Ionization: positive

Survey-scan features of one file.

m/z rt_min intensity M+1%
490.418 17.48 1.2e2 -
623.596 17.48 1.1e2 -
638.629 17.48 1.1e2 -
599.505 17.48 1.1e2 -
713.594 17.48 7.6e1 -
669.553 17.48 7.3e1 -
653.537 17.48 6.9e1 -
542.548 17.48 4.8e1 -
556.554 17.48 4.6e1 -
536.151 17.48 3.7e1 -
519.440 17.49 1.3e2 -
463.380 17.49 1.1e2 -
476.401 17.49 1.0e2 -
433.340 17.49 6.4e1 -
674.488 17.49 5.0e1 -
418.322 17.49 4.8e1 -
195.120 17.49 4.4e1 -
382.325 17.49 4.3e1 -
553.527 17.50 1.3e2 -
465.395 17.50 1.3e2 -
441.346 17.50 1.2e2 -
613.505 17.50 1.1e2 -
643.537 17.50 1.1e2 -
649.604 17.50 1.1e2 -
555.551 17.50 5.4e1 -
528.542 17.50 4.5e1 -
791.563 17.50 4.1e1 -
698.592 17.50 1.4e2 -
605.555 17.50 1.3e2 -
473.357 17.50 1.2e2 -
610.501 17.50 1.0e2 -
567.450 17.50 8.7e1 -
652.542 17.50 7.5e1 -
782.655 17.50 5.8e1 -
716.531 17.50 5.3e1 -
708.700 17.50 4.7e1 -
777.524 17.50 4.5e1 -
835.207 17.50 4.1e1 -
561.492 17.51 1.2e2 -
511.480 17.51 1.2e2 -
658.608 17.51 1.1e2 -
460.366 17.51 6.5e1 -
471.357 17.51 6.3e1 -
788.586 17.51 6.0e1 -
215.127 17.51 4.5e1 -
664.639 17.52 1.3e2 -
623.606 17.52 1.0e2 -
655.542 17.52 9.6e1 -
488.397 17.52 8.7e1 -
497.466 17.52 8.3e1 -
540.424 17.52 7.0e1 -
745.556 17.52 5.5e1 -
336.287 17.52 4.7e1 -
430.324 17.52 4.5e1 -
667.664 17.52 4.2e1 -
760.543 17.52 4.0e1 -
617.553 17.53 9.6e1 -
746.540 17.53 9.0e1 -
501.396 17.53 8.8e1 -
417.303 17.53 8.4e1 -
448.377 17.53 8.1e1 -
692.680 17.53 7.6e1 -
706.677 17.53 6.6e1 -
691.662 17.53 6.0e1 -
457.346 17.53 5.7e1 -
722.551 17.53 5.5e1 -
790.556 17.53 4.9e1 -
908.220 17.53 3.7e1 -
587.484 17.54 1.4e2 -
530.447 17.54 1.3e2 -
627.521 17.54 1.0e2 -
394.329 17.54 8.0e1 -
380.323 17.54 7.6e1 -
434.363 17.54 7.4e1 -
444.333 17.54 6.2e1 -
639.639 17.54 5.2e1 -
612.516 17.55 1.4e2 -
485.374 17.55 1.4e2 -
525.500 17.55 1.3e2 -
682.595 17.55 1.0e2 -
502.415 17.55 9.7e1 -
616.445 17.55 9.6e1 -
514.410 17.55 9.6e1 -
541.423 17.55 8.7e1 -
474.379 17.55 8.3e1 -
420.340 17.55 8.1e1 -
406.324 17.55 5.4e1 -
800.626 17.55 4.6e1 -
322.286 17.55 4.3e1 -
470.372 17.55 4.1e1 -
499.491 17.55 3.8e1 -
603.527 17.56 1.4e2 -
635.602 17.56 1.2e2 -
463.385 17.56 1.2e2 -
658.597 17.56 1.2e2 60
569.461 17.56 1.1e2 -
703.536 17.56 8.7e1 -
694.682 17.56 5.9e1 -
906.225 17.56 3.6e1 -
579.530 17.56 1.4e2 -
585.475 17.56 1.2e2 -
678.649 17.56 1.2e2 -
567.544 17.56 1.2e2 -
599.496 17.56 1.1e2 -
637.603 17.56 1.1e2 -
468.435 17.56 9.5e1 -
453.401 17.56 9.3e1 -
655.560 17.56 8.5e1 -
669.568 17.56 8.1e1 -
653.529 17.56 8.0e1 -
675.499 17.56 6.8e1 -
834.206 17.56 6.3e1 -
801.606 17.56 4.7e1 -
424.364 17.57 1.3e2 -
686.603 17.57 1.2e2 -
539.510 17.57 1.2e2 -
470.454 17.57 7.0e1 -
675.634 17.57 6.5e1 -
744.577 17.57 5.9e1 -
705.679 17.57 5.0e1 -
685.571 17.58 1.0e2 -
421.339 17.58 9.4e1 -
568.455 17.58 8.6e1 -
391.279 17.58 6.9e1 -
523.842 17.58 5.9e1 -
570.583 17.58 5.3e1 -
556.563 17.58 4.7e1 -
182.188 17.58 4.1e1 -
544.457 17.59 1.3e2 -
581.562 17.59 1.1e2 -
613.499 17.59 1.0e2 -
454.429 17.59 8.5e1 -
651.634 17.59 8.1e1 -
102.091 17.59 7.3e1 -
569.450 17.60 6.4e1 -
358.254 17.60 5.4e1 -
527.524 17.60 5.0e1 -
190.986 17.60 4.0e1 -
542.549 17.60 3.9e1 -
416.306 17.60 3.9e1 -
487.364 17.61 1.4e2 -
670.564 17.61 1.4e2 -
473.351 17.61 1.4e2 -
609.579 17.61 1.2e2 -
575.397 17.61 8.1e1 -
721.546 17.61 7.8e1 -
437.371 17.61 7.4e1 -
621.407 17.61 7.0e1 -
359.226 17.61 6.6e1 -
471.355 17.61 6.4e1 -
555.549 17.61 6.3e1 -
145.986 17.61 5.8e1 -
232.012 17.61 5.4e1 -
779.198 17.61 4.6e1 -
663.445 17.61 8.4e1 -
790.214 17.61 7.7e1 -
745.566 17.61 5.9e1 -
398.353 17.61 5.0e1 -
459.329 17.62 1.1e2 -
443.323 17.62 1.1e2 -
415.289 17.62 1.0e2 -
781.163 17.62 9.7e1 -
672.613 17.62 9.4e1 -
547.371 17.62 8.7e1 -
790.225 17.62 7.9e1 -
460.366 17.62 7.2e1 -
717.533 17.62 6.0e1 -
359.231 17.62 5.9e1 -
589.386 17.62 4.6e1 -
656.557 17.63 1.4e2 -
415.293 17.63 1.0e2 -
577.374 17.63 8.2e1 -
486.385 17.63 7.7e1 -
751.485 17.63 6.0e1 -
787.593 17.63 5.0e1 -
619.561 17.64 1.2e2 -
217.102 17.64 1.2e2 -
533.353 17.64 1.1e2 -
313.229 17.64 1.1e2 -
623.600 17.64 1.1e2 -
631.565 17.64 1.0e2 -
707.476 17.64 8.5e1 -
505.302 17.64 5.1e1 -
633.433 17.64 3.8e1 -
557.443 17.65 1.4e2 -
459.337 17.65 1.2e2 -
682.592 17.65 1.0e2 -
431.320 17.65 8.3e1 -
554.432 17.65 8.1e1 -
704.673 17.65 7.3e1 -
432.336 17.65 4.9e1 -
273.163 17.66 1.4e2 -
467.414 17.66 1.2e2 -
453.400 17.66 1.1e2 -
668.580 17.66 1.1e2 -
582.471 17.66 7.1e1 -
713.599 17.66 7.0e1 -
527.509 17.66 6.6e1 -
716.674 17.66 6.2e1 -
442.417 17.66 5.5e1 -
